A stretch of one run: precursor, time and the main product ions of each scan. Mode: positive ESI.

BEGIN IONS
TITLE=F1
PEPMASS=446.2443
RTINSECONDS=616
446.2509 100
341.1998 53
443.3390 53
444.2953 40
443.3015 37
177.0168 30
415.0444 30
430.9509 25
175.1143 21
149.0979 20
443.7368 19
153.8459 18
239.1484 17
354.2407 17
END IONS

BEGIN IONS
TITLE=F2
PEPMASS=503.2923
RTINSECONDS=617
501.3390 100
457.2708 85
458.2977 83
459.0804 62
402.7868 49
499.8207 45
501.4582 45
263.1501 43
500.2301 42
341.1933 40
459.2755 40
500.4160 40
411.2710 38
211.1528 36
456.4141 36
399.2324 34
434.3487 34
435.3545 34
END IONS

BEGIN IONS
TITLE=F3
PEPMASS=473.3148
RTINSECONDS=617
471.3324 100
98.9832 17
267.1709 12
471.2877 10
407.9657 9
406.3283 8
363.1846 8
293.0815 7
309.1897 7
400.3570 7
89.0617 5
424.2657 5
402.4453 5
435.3728 5
470.3590 5
471.2548 4
433.0142 4
281.0550 4
END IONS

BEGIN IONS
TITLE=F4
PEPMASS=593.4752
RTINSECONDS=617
593.4727 100
591.3746 11
311.3062 8
310.3135 8
326.2799 7
590.4232 6
582.0074 6
177.1634 5
181.1395 5
117.0878 5
312.3040 5
509.4135 5
575.1439 4
101.0586 4
274.2734 4
544.3470 4
304.2412 4
311.2764 4
END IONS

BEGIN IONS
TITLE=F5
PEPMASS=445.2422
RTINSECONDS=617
445.2432 100
443.3319 16
399.2495 9
443.2557 6
342.2072 5
411.7304 4
136.1154 4
353.2183 3
405.0117 3
293.1830 3
400.2444 3
299.1502 3
442.3228 2
END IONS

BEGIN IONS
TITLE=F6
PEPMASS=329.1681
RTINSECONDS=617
225.1097 100
237.8074 49
179.1438 45
93.0694 42
193.8721 40
261.9003 40
282.2824 38
171.0122 25
END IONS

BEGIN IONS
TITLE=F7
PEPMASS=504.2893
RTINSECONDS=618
504.2889 100
501.3533 62
457.2791 34
380.7551 22
458.2687 21
198.0876 20
235.1324 20
390.3425 20
137.0954 19
311.2774 16
168.0786 15
389.2642 15
458.3339 15
502.2970 15
142.0591 15
501.2194 15
467.1086 12
480.9830 12
END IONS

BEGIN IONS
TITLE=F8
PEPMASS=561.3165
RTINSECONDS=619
559.3807 100
559.5158 50
515.3257 20
516.3324 12
310.3046 10
457.2736 9
189.1678 9
97.0705 7
558.4926 7
158.9930 7
503.2852 6
196.1068 6
558.4212 5
463.2434 5
471.9546 5
247.2345 4
521.7667 4
87.0421 4
END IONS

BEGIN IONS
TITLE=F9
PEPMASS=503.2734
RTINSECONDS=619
457.2768 100
501.3364 100
501.3815 94
501.3104 88
399.2425 75
417.2564 67
319.1369 63
500.3561 59
496.8368 55
327.8305 51
399.6610 51
462.1275 51
134.0884 49
204.1040 49
400.2388 47
353.2342 45
478.8169 39
437.1972 33
END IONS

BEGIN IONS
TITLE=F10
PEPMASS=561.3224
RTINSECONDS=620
561.3273 100
559.3815 69
559.5119 20
515.3232 8
282.2696 8
559.4380 7
99.1180 6
263.2370 5
353.2438 5
516.3207 5
135.1175 5
469.3054 5
508.3329 4
531.1627 4
536.3630 4
349.9564 4
558.2017 4
165.0821 4
END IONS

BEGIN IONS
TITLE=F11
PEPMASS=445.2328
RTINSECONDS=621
443.3008 100
443.3362 60
399.2370 52
443.2574 42
361.6919 31
390.7084 29
391.2116 25
341.1974 24
353.1831 18
353.6931 18
353.2271 16
115.9632 15
320.9326 14
389.7204 14
328.0455 14
419.9376 11
429.0016 11
177.1102 8
END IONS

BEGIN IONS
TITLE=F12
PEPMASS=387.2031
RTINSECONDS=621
387.1989 100
341.1983 18
385.2678 13
385.3063 6
366.9752 5
168.0791 4
295.1946 4
284.9893 4
357.2424 4
340.3273 4
193.1174 3
385.3588 3
200.1546 3
341.0192 3
383.9221 3
END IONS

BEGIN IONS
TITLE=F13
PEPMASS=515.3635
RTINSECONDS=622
475.4001 100
489.8244 60
427.2698 52
475.3224 47
354.2311 45
413.2806 44
293.2775 40
513.3510 39
100.1136 35
377.2773 34
469.8395 34
171.0146 31
458.3548 26
505.3117 26
END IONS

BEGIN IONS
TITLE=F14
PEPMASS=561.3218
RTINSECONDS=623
561.3257 100
559.3795 75
559.5140 30
310.3136 12
513.4078 8
333.0743 7
309.3323 7
559.3159 7
457.2656 6
558.8735 5
519.1768 5
311.3222 4
515.3217 4
254.9858 4
537.3812 3
469.3046 3
549.3171 3
536.3558 3
END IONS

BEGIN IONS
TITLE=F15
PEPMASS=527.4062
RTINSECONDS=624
527.4011 100
161.0555 27
525.2883 10
524.8277 7
525.8738 5
524.7590 5
411.3217 5
525.3503 5
148.9736 5
165.0802 4
227.2038 4
161.1333 4
524.3857 4
265.2847 4
510.4116 4
264.2617 4
388.2906 4
192.9080 3
END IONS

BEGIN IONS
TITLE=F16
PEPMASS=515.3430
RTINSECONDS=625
257.2688 100
452.9953 72
263.2488 67
181.9511 65
98.9829 62
213.1501 62
513.3249 58
359.0456 52
469.3142 52
393.4783 50
513.4249 47
428.4199 45
184.8871 42
433.1810 42
END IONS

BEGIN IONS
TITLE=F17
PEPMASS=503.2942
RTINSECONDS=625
501.3307 100
457.2792 85
399.2246 53
443.3348 52
93.0714 46
501.3788 46
418.9946 38
500.4476 37
483.2946 34
452.1549 33
458.2397 29
460.9784 29
357.1897 28
115.1116 27
500.3583 27
303.1520 25
411.2740 25
334.9807 24
END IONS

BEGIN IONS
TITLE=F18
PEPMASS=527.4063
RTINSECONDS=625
527.4053 100
525.2917 23
161.0561 20
191.1809 10
525.5539 9
501.8297 9
77.0073 9
524.8237 9
524.2846 8
525.2487 7
525.4030 6
361.0811 6
405.1813 6
410.7331 6
111.1162 5
411.3263 5
440.9142 5
406.2113 4
END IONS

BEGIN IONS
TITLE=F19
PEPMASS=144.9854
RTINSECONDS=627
121.9662 100
144.9831 23
131.9603 16
END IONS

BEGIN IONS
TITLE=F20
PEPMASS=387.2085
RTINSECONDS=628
385.2603 100
341.1920 79
341.3452 32
139.0152 29
327.0305 25
318.9985 24
324.3130 24
80.9471 23
177.1134 23
339.2474 23
209.0119 20
174.0181 18
345.1967 18
END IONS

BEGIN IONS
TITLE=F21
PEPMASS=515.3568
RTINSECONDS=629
515.3574 100
141.1607 4
98.9816 4
362.8462 4
115.9622 4
513.3414 4
335.2495 4
492.5157 4
512.3735 4
301.2048 3
461.2408 3
495.8100 3
512.4545 3
205.1159 3
435.3545 3
513.4142 3
165.0141 3
381.2418 3
END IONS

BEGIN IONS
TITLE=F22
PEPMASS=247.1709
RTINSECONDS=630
124.0868 100
247.1712 18
179.9866 11
125.0947 7
189.1115 7
228.0680 5
188.9938 5
230.1446 5
125.0751 4
229.1601 4
END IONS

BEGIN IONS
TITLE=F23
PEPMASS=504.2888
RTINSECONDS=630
504.2853 100
457.2779 70
501.3521 27
458.2949 21
275.2155 19
488.4053 19
501.3101 17
437.2057 15
399.2214 15
400.2011 13
452.0972 12
502.3524 12
502.7883 11
459.2764 11
463.1018 11
END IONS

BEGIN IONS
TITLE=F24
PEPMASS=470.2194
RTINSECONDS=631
470.2148 100
467.5388 62
467.2204 49
468.4196 48
465.2125 46
427.3359 45
126.0926 38
198.9009 37
278.9668 37
257.0575 35
357.1782 35
467.2542 35
175.1584 32
300.1429 32
327.2220 31
468.3576 31
253.0134 28
289.1097 28
END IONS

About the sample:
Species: Homo sapiens
Instrument: maXis impact HD
Preparation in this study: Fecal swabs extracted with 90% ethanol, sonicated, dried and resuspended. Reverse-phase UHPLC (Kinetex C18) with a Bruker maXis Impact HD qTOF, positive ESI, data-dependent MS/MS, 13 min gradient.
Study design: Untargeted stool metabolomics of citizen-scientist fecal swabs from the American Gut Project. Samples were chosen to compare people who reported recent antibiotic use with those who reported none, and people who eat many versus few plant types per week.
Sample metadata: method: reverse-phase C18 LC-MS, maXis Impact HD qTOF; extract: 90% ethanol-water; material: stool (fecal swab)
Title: American Gut Phase 1 - Metabolomics
Tags: human, stool, fecal, metabolome
Accession: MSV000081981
